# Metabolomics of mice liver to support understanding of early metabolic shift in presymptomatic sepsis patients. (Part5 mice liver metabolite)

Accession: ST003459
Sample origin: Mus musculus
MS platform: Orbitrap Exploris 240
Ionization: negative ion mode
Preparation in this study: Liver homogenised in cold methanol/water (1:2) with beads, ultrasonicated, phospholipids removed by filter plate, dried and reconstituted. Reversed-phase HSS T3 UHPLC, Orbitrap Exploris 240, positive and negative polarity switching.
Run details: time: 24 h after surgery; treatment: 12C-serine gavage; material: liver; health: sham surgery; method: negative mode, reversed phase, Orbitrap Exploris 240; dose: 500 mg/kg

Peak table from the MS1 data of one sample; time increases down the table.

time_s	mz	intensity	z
567	461.160	1.2e5	-
567	666.060	6.3e4	-
567	223.951	4.1e4	-
567	141.868	3.8e4	-
568	305.870	4.0e4	-
568	184.890	3.4e4	-
568	173.876	3.3e4	-
568	654.721	3.0e4	-
568	121.923	3.9e4	-
568	89.941	3.9e4	-
568	466.834	3.2e4	-
568	690.750	3.1e4	-
569	204.897	3.2e4	-
570	174.926	4.7e4	-
570	224.909	4.1e4	-
570	464.803	4.0e4	-
570	251.938	3.9e4	-
570	216.870	3.8e4	-
570	519.778	3.5e4	-
570	178.904	3.4e4	-
570	522.776	3.2e4	-
570	219.951	9.8e4	-
570	130.984	3.3e4	-
571	624.754	3.9e4	-
571	385.163	3.7e4	-
572	617.358	1.3e5	1
572	102.933	7.3e4	-
572	617.768	4.7e4	-
572	541.824	4.3e4	-
572	365.884	3.4e4	-
573	452.924	3.2e4	-
574	222.950	9.0e4	-
574	654.806	4.4e4	-
574	149.004	4.0e4	-
574	744.783	4.0e4	-
574	669.750	3.7e4	-
574	221.842	3.4e4	-
574	324.908	3.2e4	-
574	474.781	3.1e4	-
574	661.384	9.9e4	-
574	147.935	3.4e4	-
574	131.944	3.2e4	-
575	573.789	3.7e4	-
575	248.922	3.5e4	-
575	539.826	3.1e4	-
575	538.826	3.1e4	-
576	228.897	3.7e4	-
576	778.712	3.1e4	-
577	705.411	6.5e4	-
577	101.981	4.6e4	-
577	464.164	3.5e4	-
578	223.901	1.0e5	-
578	271.874	3.7e4	-
578	246.908	3.3e4	-
578	557.871	4.0e4	-
578	522.776	3.1e4	-
579	209.919	3.7e4	-
579	538.801	3.3e4	-
580	156.895	4.0e4	-
580	100.953	3.8e4	-
580	131.944	3.7e4	-
580	285.853	3.7e4	-
581	165.894	3.5e4	-
582	274.960	4.4e4	-
582	318.799	3.6e4	-
582	394.818	3.6e4	-
582	507.876	3.4e4	-
582	314.848	3.4e4	-
582	84.991	3.0e4	-
582	422.230	3.0e4	-
582	343.893	3.0e4	-
582	308.864	4.4e4	-
582	452.923	4.4e4	-
583	102.934	8.2e4	-
583	403.849	4.2e4	-
583	318.873	3.3e4	-
583	392.894	3.2e4	-
583	348.839	3.2e4	-
583	276.896	3.1e4	-
583	608.736	3.0e4	-
583	365.884	3.5e4	-
583	417.849	3.2e4	-
583	221.843	3.2e4	-
583	402.851	2.9e4	-
584	462.878	8.7e4	-
584	289.895	4.9e4	-
584	309.174	3.4e4	-
584	738.767	3.3e4	-
584	141.936	3.3e4	-
584	184.890	3.3e4	-
585	178.904	3.3e4	-
585	591.762	3.2e4	-
585	446.832	3.1e4	-
585	321.872	2.9e4	-
586	219.951	1.2e5	-
586	200.859	8.8e4	-
586	165.895	4.0e4	-
586	171.947	3.8e4	-
586	173.876	3.6e4	-
586	202.929	3.5e4	-
586	176.949	3.5e4	-
586	142.929	3.2e4	-
587	451.808	4.0e4	-
587	203.074	3.3e4	-
587	454.135	4.4e4	-
587	191.946	3.3e4	-
587	464.164	3.2e4	-
588	518.831	3.0e4	-
589	511.829	7.2e4	-
589	766.696	4.5e4	-
589	147.942	3.6e4	-
589	553.876	3.5e4	-
589	367.877	3.2e4	-
589	394.818	3.0e4	-
589	619.767	5.1e4	-
589	582.881	4.0e4	-
589	790.695	3.1e4	-
589	290.890	3.1e4	-
589	418.846	3.0e4	-
590	622.761	5.5e4	-
590	672.780	4.0e4	-
590	119.033	3.8e4	-
590	722.794	3.5e4	-
590	414.851	3.5e4	-
590	690.750	3.1e4	-
591	624.755	4.7e4	-
591	256.867	3.7e4	-
591	292.883	3.1e4	-
592	102.934	7.3e4	-
593	330.899	3.4e4	-
593	238.858	3.3e4	-
593	594.838	3.1e4	-
593	744.784	4.0e4	-
593	417.849	3.4e4	-
594	233.890	3.9e4	-
594	550.800	3.1e4	-
594	187.097	3.1e4	-
594	184.890	3.0e4	-
595	227.901	4.7e4	-
595	218.952	3.7e4	-
595	152.978	3.3e4	-
595	778.712	3.1e4	-
595	199.887	4.9e4	-
595	489.825	4.5e4	-
595	257.920	4.4e4	-
595	357.922	4.2e4	-
595	539.826	3.2e4	-
596	284.878	3.5e4	-
597	624.708	4.5e4	-
597	262.858	3.3e4	-
597	344.864	3.2e4	-
597	738.767	4.7e4	-
597	544.818	4.2e4	-
597	333.865	3.7e4	-
597	285.853	3.6e4	-
598	556.720	4.6e4	-
598	612.331	3.8e4	-
598	288.936	3.6e4	-
599	102.933	6.9e4	-
599	223.951	3.3e4	-
599	319.890	3.1e4	-
599	256.868	4.4e4	-
599	519.779	3.6e4	-
599	494.816	3.5e4	-
599	517.779	3.3e4	-
599	176.949	3.3e4	-
599	450.842	3.2e4	-
600	223.901	1.1e5	-
600	130.984	4.1e4	-
600	195.855	3.5e4	-
600	248.922	3.2e4	-
600	460.856	3.1e4	-
601	219.951	1.1e5	-
601	475.175	6.1e4	-
601	485.130	4.7e4	-
601	690.750	3.3e4	-
601	407.187	1.3e5	1
601	588.331	6.2e4	-
601	424.178	4.9e4	-
601	147.935	3.9e4	-
601	186.934	3.7e4	-
601	154.974	3.1e4	-
601	394.818	3.0e4	-
602	564.331	1.6e5	1
602	754.740	5.1e4	-
602	738.767	3.6e4	-
602	204.897	3.1e4	-
603	341.076	8.5e4	-
603	260.917	5.0e4	-
603	390.098	4.7e4	-
603	224.909	4.6e4	-
603	159.887	3.9e4	-
603	370.041	3.8e4	-
603	318.798	3.8e4	-
603	178.904	3.6e4	-
603	141.868	3.2e4	-
603	468.816	3.2e4	-
603	520.911	3.2e4	-
603	553.876	4.0e4	-
603	365.884	3.7e4	-
603	404.954	3.1e4	-
604	325.907	3.8e4	-
604	100.953	3.5e4	-
604	260.902	3.4e4	-
604	309.174	2.9e4	-
605	327.906	3.5e4	-
605	75.009	3.3e4	-
605	346.864	4.9e4	-
605	89.941	4.8e4	-
605	451.808	4.6e4	-
605	306.924	3.3e4	-
605	402.851	3.0e4	-
606	302.874	4.2e4	-
606	288.936	3.9e4	-
606	414.851	3.6e4	-
606	117.000	3.2e4	-
606	403.849	3.2e4	-
607	200.859	9.8e4	-
607	83.931	6.0e4	-
607	171.947	4.2e4	-
607	218.868	4.0e4	-
607	285.853	3.7e4	-
607	222.841	3.6e4	-
607	114.949	3.1e4	-
607	162.934	4.0e4	-
607	444.879	3.3e4	-
607	236.920	3.3e4	-
608	223.901	1.2e5	-
608	102.934	8.4e4	-
608	474.781	4.1e4	-
608	793.690	4.0e4	-
608	293.178	3.7e4	-
608	324.908	3.6e4	-
609	171.879	4.8e4	-
609	483.792	3.8e4	-
609	541.824	3.3e4	-
609	481.792	3.3e4	-
609	261.881	3.1e4	-
609	437.814	3.0e4	-
609	333.865	2.9e4	-
609	342.854	4.5e4	-
609	463.890	4.1e4	-
609	263.866	3.9e4	-
609	344.864	3.4e4	-
609	860.676	3.1e4	-
610	175.962	5.8e4	-
610	496.790	4.1e4	-
610	579.814	3.9e4	-
610	324.846	3.6e4	-
610	367.877	3.4e4	-
610	244.884	3.4e4	-
610	372.901	3.2e4	-
610	186.114	3.1e4	-
611	124.891	4.2e4	-
611	550.799	3.5e4	-
611	672.780	3.3e4	-
611	610.810	5.4e4	-
611	357.922	3.6e4	-
611	539.825	3.2e4	-
612	223.901	9.9e4	-
612	556.720	3.7e4	-
612	446.833	3.1e4	-
613	181.907	3.0e4	-
613	347.841	3.0e4	-
613	217.872	3.0e4	-
614	176.949	3.9e4	-
614	641.776	3.6e4	-
614	159.887	4.0e4	-
614	274.960	3.8e4	-
614	679.704	3.2e4	-
614	228.897	3.2e4	-
614	611.717	3.1e4	-
615	219.951	1.1e5	-
615	305.870	3.7e4	-
615	557.871	3.3e4	-
615	265.877	3.1e4	-
615	292.883	3.1e4	-
616	102.933	7.2e4	-
616	223.901	1.2e5	-
616	166.994	3.3e4	-
616	335.881	3.0e4	-
617	147.935	3.3e4	-
617	235.827	3.0e4	-
618	299.259	4.1e4	-
618	518.831	4.0e4	-
618	308.863	3.8e4	-
618	306.908	3.1e4	-
618	417.849	2.9e4	-
618	462.878	8.5e4	-
618	407.879	4.1e4	-
618	182.902	3.8e4	-
618	766.696	3.6e4	-
618	464.163	3.5e4	-
618	778.711	3.3e4	-
618	669.750	3.2e4	-
618	444.182	3.2e4	-
618	204.897	3.1e4	-
618	128.871	3.0e4	-
619	126.874	3.9e4	-
619	147.942	3.0e4	-
619	100.905	3.0e4	-
620	573.789	4.6e4	-
620	218.952	4.4e4	-
620	136.906	3.1e4	-
620	102.934	8.4e4	-
620	512.167	3.7e4	-
620	290.890	3.6e4	-
620	132.923	3.6e4	-
620	481.792	3.4e4	-
621	219.951	1.1e5	-
621	294.954	5.5e4	-
621	397.138	3.0e4	-
622	598.854	5.4e4	-
622	276.896	3.3e4	-
622	541.824	4.1e4	-
622	690.749	3.5e4	-
622	293.179	3.4e4	-
623	250.884	4.5e4	-
623	223.951	3.7e4	-
623	302.874	3.6e4	-
623	728.811	3.1e4	-
623	318.872	3.1e4	-
624	204.018	4.8e4	-
624	390.872	4.6e4	-
624	309.857	3.9e4	-
624	579.812	3.2e4	-
624	455.787	3.1e4	-
624	125.870	3.1e4	-
624	231.871	4.1e4	-
624	156.895	3.2e4	-
625	178.904	3.7e4	-
625	86.947	3.3e4	-
625	292.883	3.0e4	-
626	102.934	8.6e4	-
626	171.947	4.0e4	-
626	142.929	3.9e4	-
626	174.952	3.2e4	-
626	414.851	2.9e4	-
626	209.919	3.7e4	-
626	342.825	3.2e4	-
626	434.153	3.0e4	-
626	199.894	3.0e4	-
627	219.951	1.3e5	-
627	452.923	5.1e4	-
627	216.870	4.6e4	-
627	285.853	3.6e4	-
627	236.920	3.1e4	-
627	488.808	3.0e4	-
628	123.911	4.1e4	-
628	321.872	3.5e4	-
628	678.797	3.4e4	-
628	330.827	3.0e4	-
628	223.900	9.9e4	-
628	450.843	3.2e4	-
629	130.984	3.4e4	-
629	418.846	3.2e4	-
630	544.818	3.1e4	-
631	669.750	3.2e4	-
631	402.851	3.0e4	-
632	518.831	4.1e4	-
632	155.897	3.6e4	-
632	248.922	3.0e4	-
633	372.901	3.6e4	-
633	525.772	3.2e4	-
634	233.890	4.0e4	-
634	328.891	3.1e4	-
635	469.284	1.5e5	-
635	146.884	4.1e4	-
635	507.876	3.8e4	-
635	468.816	3.1e4	-
636	219.951	1.2e5	-
636	398.887	3.7e4	-
636	142.929	3.4e4	-
636	397.138	3.3e4	-
637	147.939	4.4e4	-
637	417.849	4.0e4	-
637	308.864	3.8e4	-
637	426.103	3.6e4	-
637	117.000	3.5e4	-
637	535.806	3.4e4	-
637	617.767	3.3e4	-
638	756.740	3.3e4	-
638	156.895	3.2e4	-
638	102.934	7.4e4	-
638	333.864	3.5e4	-
638	174.952	3.1e4	-
638	539.825	3.0e4	-
639	302.874	5.0e4	-
639	263.866	4.4e4	-
639	187.098	3.6e4	-
639	218.952	3.6e4	-
639	204.974	3.4e4	-
639	541.824	3.2e4	-
639	321.872	3.1e4	-
639	166.994	2.9e4	-
640	527.808	1.6e5	-
640	212.911	1.5e5	-
640	498.785	1.4e5	-
640	183.856	1.3e5	-
640	241.914	1.2e5	-
